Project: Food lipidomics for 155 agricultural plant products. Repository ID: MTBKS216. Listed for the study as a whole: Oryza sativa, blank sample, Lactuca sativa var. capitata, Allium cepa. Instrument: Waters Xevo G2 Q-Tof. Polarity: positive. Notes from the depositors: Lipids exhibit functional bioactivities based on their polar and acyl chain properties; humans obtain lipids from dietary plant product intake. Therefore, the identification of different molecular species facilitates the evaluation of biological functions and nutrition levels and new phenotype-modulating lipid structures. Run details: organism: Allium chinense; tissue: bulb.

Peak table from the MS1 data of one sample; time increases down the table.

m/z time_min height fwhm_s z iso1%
169.136 1.51 4.9e2 1 - -
1124.573 1.52 4.6e2 2 - -
147.937 1.54 3.2e2 2 - -
182.990 1.54 3.0e2 2 - -
170.126 1.56 9.2e2 2 - -
171.148 1.56 7.1e2 4 - -
188.958 1.57 9.2e2 10 - -
301.214 1.58 5.9e2 6 - -
144.985 1.59 5.2e2 2 - -
170.129 1.60 7.2e2 3 - -
298.274 1.61 2.9e2 4 - -
478.290 1.62 4.3e2 3 - -
129.103 1.62 2.9e2 4 - -
190.958 1.62 8.2e2 13 - -
111.091 1.62 5.4e2 4 - -
170.127 1.63 5.9e2 5 - -
284.327 1.63 3.0e2 4 - -
151.125 1.63 3.7e2 1 - -
197.003 1.63 3.0e2 2 - -
403.226 1.63 3.8e2 3 - -
403.238 1.64 3.0e2 4 - -
432.320 1.64 2.9e2 2 - -
149.020 1.65 4.2e2 4 - -
118.086 1.65 3.9e2 3 - -
284.332 1.66 4.9e2 3 - -
128.107 1.66 4.1e2 2 - -
144.981 1.66 7.1e2 2 - -
199.171 1.66 4.4e2 3 - -
213.180 1.67 2.9e2 2 - -
688.526 1.68 7.9e2 1 - -
111.092 1.68 4.2e2 3 - -
644.500 1.68 3.1e2 2 - -
521.340 1.69 6.1e2 4 - -
225.192 1.69 4.1e2 1 - -
342.306 1.69 6.2e2 2 - -
149.931 1.70 8.6e2 6 - -
302.305 1.71 9.5e2 4 1 18
538.344 1.71 8.1e2 2 - -
234.060 1.72 2.9e2 2 - -
279.156 1.72 3.0e2 1 - -
